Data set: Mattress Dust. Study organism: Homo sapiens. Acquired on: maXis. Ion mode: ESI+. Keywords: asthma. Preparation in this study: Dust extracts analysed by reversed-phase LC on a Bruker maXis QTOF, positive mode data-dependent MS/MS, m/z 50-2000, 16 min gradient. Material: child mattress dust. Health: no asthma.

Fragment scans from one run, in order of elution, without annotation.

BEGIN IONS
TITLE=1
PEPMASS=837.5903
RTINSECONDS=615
837.589 999
END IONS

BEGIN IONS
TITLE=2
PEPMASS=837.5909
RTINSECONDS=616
837.589 999
184.069 19
END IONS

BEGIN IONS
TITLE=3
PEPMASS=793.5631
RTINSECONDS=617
793.565 999
END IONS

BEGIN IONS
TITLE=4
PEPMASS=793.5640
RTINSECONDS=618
793.564 999
END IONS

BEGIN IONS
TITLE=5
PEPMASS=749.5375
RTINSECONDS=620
749.538 999
END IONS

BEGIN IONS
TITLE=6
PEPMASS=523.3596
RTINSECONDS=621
523.359 999
521.342 54
482.249 32
481.252 27
END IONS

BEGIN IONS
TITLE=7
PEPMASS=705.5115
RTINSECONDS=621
705.511 999
309.278 9
184.073 14
END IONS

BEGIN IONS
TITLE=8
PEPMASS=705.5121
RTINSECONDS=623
705.512 999
184.073 18
END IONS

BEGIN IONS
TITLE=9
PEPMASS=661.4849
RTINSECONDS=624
661.486 999
336.208 7
END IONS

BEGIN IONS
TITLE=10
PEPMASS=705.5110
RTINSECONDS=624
705.512 999
184.073 120
END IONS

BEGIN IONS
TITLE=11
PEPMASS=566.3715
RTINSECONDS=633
377.216 505
333.189 417
289.161 371
221.141 545
210.113 308
188.103 400
177.111 431
166.089 854
144.076 999
133.086 794
END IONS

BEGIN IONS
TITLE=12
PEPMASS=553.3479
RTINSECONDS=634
553.349 999
551.634 119
550.626 208
538.293 106
377.211 156
333.189 106
188.101 117
177.113 278
144.077 140
133.086 97
END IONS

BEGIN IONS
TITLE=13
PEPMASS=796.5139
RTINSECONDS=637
796.515 999
794.527 35
377.220 40
254.145 28
221.139 34
188.104 32
177.111 76
166.088 52
144.076 90
133.086 58
END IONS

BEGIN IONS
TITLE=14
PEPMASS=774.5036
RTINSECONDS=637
774.501 999
377.213 25
336.756 24
333.185 46
221.136 27
188.102 34
177.110 53
166.090 46
144.077 32
133.086 65
END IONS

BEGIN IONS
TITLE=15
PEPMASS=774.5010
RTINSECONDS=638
774.501 999
772.522 19
333.191 23
210.115 25
188.104 42
184.073 30
177.110 47
166.090 75
144.076 60
133.086 61
END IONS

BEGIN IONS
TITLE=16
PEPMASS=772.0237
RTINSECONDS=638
772.022 343
543.380 245
377.215 427
221.140 367
210.113 419
188.103 597
177.112 988
166.089 999
144.076 872
133.085 994
END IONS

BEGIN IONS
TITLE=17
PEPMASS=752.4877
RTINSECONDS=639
752.488 999
750.501 18
421.238 21
377.213 27
333.190 18
188.100 30
177.111 47
166.089 32
144.076 29
133.086 52
END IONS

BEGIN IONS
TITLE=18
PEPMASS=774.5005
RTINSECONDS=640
774.503 999
772.017 46
421.235 40
377.213 35
254.143 35
184.072 64
177.111 65
166.088 57
144.075 69
133.085 67
END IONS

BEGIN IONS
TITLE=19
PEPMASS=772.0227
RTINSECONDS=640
232.129 465
188.103 394
177.112 864
166.090 313
144.077 491
133.085 999
END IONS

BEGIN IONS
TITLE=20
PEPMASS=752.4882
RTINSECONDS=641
752.488 999
485.346 19
421.245 19
188.104 35
178.118 21
177.114 45
166.090 25
144.076 45
133.085 63
117.089 21
END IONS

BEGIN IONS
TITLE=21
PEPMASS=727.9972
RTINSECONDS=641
419.224 227
377.216 415
333.188 470
221.137 457
210.116 353
188.101 472
177.113 936
166.090 897
144.076 674
133.086 999
END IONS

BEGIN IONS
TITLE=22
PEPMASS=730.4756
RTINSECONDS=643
730.476 999
567.299 15
421.242 30
377.212 25
333.187 20
188.100 15
177.112 48
166.090 45
144.077 54
133.087 34
END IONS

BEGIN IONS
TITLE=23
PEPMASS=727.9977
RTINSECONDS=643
421.241 232
377.213 474
333.186 264
232.130 224
221.138 282
188.101 251
177.112 999
166.089 477
144.075 623
133.086 710
END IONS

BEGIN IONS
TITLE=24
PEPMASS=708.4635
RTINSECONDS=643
708.462 999
421.241 19
419.226 13
377.213 18
188.102 26
184.074 13
177.110 29
166.089 30
144.077 43
133.086 30
END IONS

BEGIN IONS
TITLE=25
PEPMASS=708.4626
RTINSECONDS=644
708.463 999
421.241 13
377.213 14
333.188 22
309.284 15
210.119 15
177.113 27
166.089 21
144.077 32
133.087 32
END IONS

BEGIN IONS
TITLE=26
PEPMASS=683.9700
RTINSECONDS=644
681.447 372
680.440 410
333.188 492
221.137 252
210.115 304
188.101 489
177.112 838
166.089 650
144.076 639
133.086 999
END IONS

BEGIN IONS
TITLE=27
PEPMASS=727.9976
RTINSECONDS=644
686.952 803
686.448 999
311.289 787
221.140 912
188.102 765
177.112 988
144.075 798
133.084 586
END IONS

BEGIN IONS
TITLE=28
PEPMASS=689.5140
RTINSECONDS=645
689.513 210
687.955 159
687.452 663
686.952 723
686.449 999
END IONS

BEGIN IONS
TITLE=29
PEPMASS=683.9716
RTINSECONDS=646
681.449 394
680.437 471
377.213 421
333.187 495
210.116 473
188.103 500
177.112 999
166.089 680
144.077 908
133.085 921
END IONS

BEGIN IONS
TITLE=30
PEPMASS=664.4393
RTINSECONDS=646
664.435 999
657.364 23
421.235 18
377.213 36
333.187 29
188.101 36
177.112 56
166.089 40
144.077 48
133.085 55
END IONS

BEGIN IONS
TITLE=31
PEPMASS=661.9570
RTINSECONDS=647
659.468 866
377.213 664
333.188 609
289.161 455
221.138 480
188.102 726
177.112 895
166.089 669
144.076 822
133.086 999
END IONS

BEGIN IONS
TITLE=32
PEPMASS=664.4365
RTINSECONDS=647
664.437 999
421.238 12
377.215 15
333.189 9
221.139 11
210.117 11
177.113 20
166.089 22
144.077 23
133.086 19
END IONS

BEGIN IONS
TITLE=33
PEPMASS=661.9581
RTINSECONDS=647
659.470 999
421.242 261
377.215 314
221.139 259
210.113 242
188.103 228
177.111 687
166.090 265
144.076 573
133.085 603
END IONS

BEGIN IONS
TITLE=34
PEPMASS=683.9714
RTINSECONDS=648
377.219 349
215.130 246
210.117 253
177.111 999
166.089 566
144.075 331
133.085 456
END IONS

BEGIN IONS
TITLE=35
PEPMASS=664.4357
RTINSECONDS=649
664.435 999
499.357 12
421.240 18
377.214 15
333.186 15
221.137 13
177.113 21
166.091 28
144.076 41
133.085 18
END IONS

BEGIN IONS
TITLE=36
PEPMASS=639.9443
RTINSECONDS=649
421.239 265
377.212 366
333.187 290
232.131 229
221.138 322
188.101 576
177.111 974
166.089 767
144.076 690
133.085 999
END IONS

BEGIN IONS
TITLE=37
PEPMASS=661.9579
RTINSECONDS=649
659.472 944
421.240 183
377.215 190
333.187 197
221.139 381
188.102 259
177.112 640
166.091 331
144.076 723
133.086 999
END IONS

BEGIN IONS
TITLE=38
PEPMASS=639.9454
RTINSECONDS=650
421.239 265
377.213 365
333.189 330
221.137 356
210.116 246
188.102 303
177.113 999
166.090 846
144.076 846
133.085 570
END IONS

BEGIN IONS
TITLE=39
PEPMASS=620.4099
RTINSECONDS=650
620.410 999
613.340 12
569.316 11
377.214 17
333.188 18
188.103 15
177.111 32
166.088 12
144.076 42
133.086 23
END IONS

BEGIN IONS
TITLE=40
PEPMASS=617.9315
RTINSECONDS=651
615.440 999
613.335 293
421.239 223
377.217 262
221.137 266
188.102 300
177.112 854
166.088 708
144.077 679
133.086 869
END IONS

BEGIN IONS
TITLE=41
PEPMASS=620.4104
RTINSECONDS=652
620.411 999
613.337 14
465.266 11
421.242 22
333.189 14
188.101 14
177.112 22
166.089 21
144.077 26
133.086 18
END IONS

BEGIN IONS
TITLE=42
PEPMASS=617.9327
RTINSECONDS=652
615.449 284
421.241 305
377.215 455
333.189 277
221.138 262
188.102 366
177.111 730
166.088 537
144.075 914
133.086 999
END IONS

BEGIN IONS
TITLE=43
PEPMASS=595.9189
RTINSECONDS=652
421.241 280
419.219 282
377.212 510
333.190 532
221.139 306
188.102 261
177.112 986
166.090 746
144.077 999
133.085 928
END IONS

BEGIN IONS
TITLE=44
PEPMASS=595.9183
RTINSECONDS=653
569.314 407
421.241 343
377.215 544
333.187 633
221.137 502
188.101 313
177.112 953
166.088 507
144.076 882
133.085 999
END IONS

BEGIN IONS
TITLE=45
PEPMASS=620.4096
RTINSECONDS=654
620.410 999
166.093 39
END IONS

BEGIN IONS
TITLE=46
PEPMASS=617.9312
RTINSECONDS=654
615.446 450
221.136 560
177.113 549
166.088 538
144.077 409
133.087 999
END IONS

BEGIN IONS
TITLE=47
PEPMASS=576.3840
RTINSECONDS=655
576.384 999
569.308 21
421.245 13
377.214 22
333.186 19
221.137 12
177.112 29
166.089 12
144.076 24
133.086 26
END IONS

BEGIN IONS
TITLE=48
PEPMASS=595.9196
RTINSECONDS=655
378.214 479
333.189 504
188.103 356
177.112 615
133.086 999
END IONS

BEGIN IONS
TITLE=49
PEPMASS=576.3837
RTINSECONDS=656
576.382 999
465.263 14
421.234 20
377.210 30
333.186 19
188.104 22
177.111 45
166.089 28
144.077 39
133.087 22
END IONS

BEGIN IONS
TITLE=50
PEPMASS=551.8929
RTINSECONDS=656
525.282 272
377.215 471
333.188 368
221.135 267
211.095 256
188.104 446
177.112 656
166.088 434
144.076 999
133.085 837
END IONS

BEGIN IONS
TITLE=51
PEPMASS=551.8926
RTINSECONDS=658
481.258 466
421.243 402
377.213 436
333.188 504
221.136 381
188.103 458
177.112 994
166.091 531
144.075 892
133.086 999
END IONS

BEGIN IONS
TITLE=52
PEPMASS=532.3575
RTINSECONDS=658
532.356 999
525.285 25
377.215 29
333.188 20
177.110 63
171.101 18
166.089 42
144.075 23
133.087 23
END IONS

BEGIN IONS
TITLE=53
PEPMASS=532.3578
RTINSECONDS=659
532.357 999
526.290 16
525.289 30
465.268 17
377.207 17
333.190 22
177.111 27
166.089 24
144.076 30
133.085 53
END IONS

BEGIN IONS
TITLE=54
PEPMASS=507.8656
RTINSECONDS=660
499.358 475
482.257 344
481.261 335
377.217 362
333.191 615
221.140 859
177.112 999
144.076 609
133.086 658
END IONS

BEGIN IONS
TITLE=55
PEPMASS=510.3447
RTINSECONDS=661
510.345 999
481.261 34
421.241 21
377.217 34
333.187 34
177.112 53
166.088 39
144.076 62
133.084 46
125.098 24
END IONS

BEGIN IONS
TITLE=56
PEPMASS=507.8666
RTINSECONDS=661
481.258 551
465.262 177
421.236 210
377.216 265
333.187 216
188.102 190
177.113 632
144.078 447
135.097 202
133.086 999
END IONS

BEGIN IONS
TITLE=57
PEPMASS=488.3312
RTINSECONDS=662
488.331 999
481.263 73
437.232 36
177.110 32
133.084 62
END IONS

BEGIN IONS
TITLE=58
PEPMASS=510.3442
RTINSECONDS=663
510.346 999
133.087 89
END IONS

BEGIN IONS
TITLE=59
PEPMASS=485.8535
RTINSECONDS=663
483.359 428
481.260 999
437.236 642
333.189 436
144.077 879
133.085 533
END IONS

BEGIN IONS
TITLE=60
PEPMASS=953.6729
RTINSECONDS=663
953.672 999
END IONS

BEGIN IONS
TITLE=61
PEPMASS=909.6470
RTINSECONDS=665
909.649 999
909.402 14
END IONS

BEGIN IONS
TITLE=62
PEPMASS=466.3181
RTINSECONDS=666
466.817 231
466.316 999
END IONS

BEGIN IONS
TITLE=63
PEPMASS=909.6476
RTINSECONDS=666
909.647 999
END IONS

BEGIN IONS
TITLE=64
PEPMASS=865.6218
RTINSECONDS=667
865.622 999
END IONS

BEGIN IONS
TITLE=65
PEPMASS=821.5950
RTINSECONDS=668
821.750 9
821.595 999
821.493 9
END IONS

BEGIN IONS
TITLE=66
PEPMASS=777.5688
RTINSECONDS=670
777.569 999
775.551 5
184.074 5
133.084 7
END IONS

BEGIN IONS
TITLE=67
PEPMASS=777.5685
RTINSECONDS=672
777.569 999
184.071 8
177.111 5
END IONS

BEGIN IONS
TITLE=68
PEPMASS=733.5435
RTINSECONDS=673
733.544 999
133.085 6
END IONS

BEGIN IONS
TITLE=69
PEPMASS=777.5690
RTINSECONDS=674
777.568 999
775.546 53
184.071 80
END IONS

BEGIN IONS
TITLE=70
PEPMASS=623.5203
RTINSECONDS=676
623.521 999
END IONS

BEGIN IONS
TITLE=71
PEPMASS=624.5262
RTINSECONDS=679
624.523 999
133.085 100
END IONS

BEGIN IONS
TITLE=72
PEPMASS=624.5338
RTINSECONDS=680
624.524 411
623.520 999
END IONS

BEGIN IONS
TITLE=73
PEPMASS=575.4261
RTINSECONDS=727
575.426 999
295.311 56
284.267 79
283.262 232
269.247 53
END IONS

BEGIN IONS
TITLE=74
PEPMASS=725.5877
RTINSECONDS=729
725.589 999
284.263 34
END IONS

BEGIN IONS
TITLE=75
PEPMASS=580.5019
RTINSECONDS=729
580.494 999
578.658 232
577.434 177
END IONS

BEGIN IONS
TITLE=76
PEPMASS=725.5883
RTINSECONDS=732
725.589 999
605.376 43
549.317 49
END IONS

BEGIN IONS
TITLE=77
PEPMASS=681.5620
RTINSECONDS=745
681.563 999
284.264 19
END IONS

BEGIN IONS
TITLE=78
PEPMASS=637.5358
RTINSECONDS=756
637.535 999
311.293 90
310.280 59
309.278 209
284.265 113
283.260 281
281.249 28
END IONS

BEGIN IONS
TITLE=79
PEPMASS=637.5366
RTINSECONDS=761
637.537 999
635.518 36
310.277 33
309.277 148
284.268 51
283.263 172
281.247 39
END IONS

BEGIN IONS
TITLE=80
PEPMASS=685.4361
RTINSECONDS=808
685.434 999
665.464 36
END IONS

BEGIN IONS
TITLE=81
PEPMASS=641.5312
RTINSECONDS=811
641.532 999
639.609 63
638.602 52
312.297 116
311.294 283
284.266 56
283.264 300
END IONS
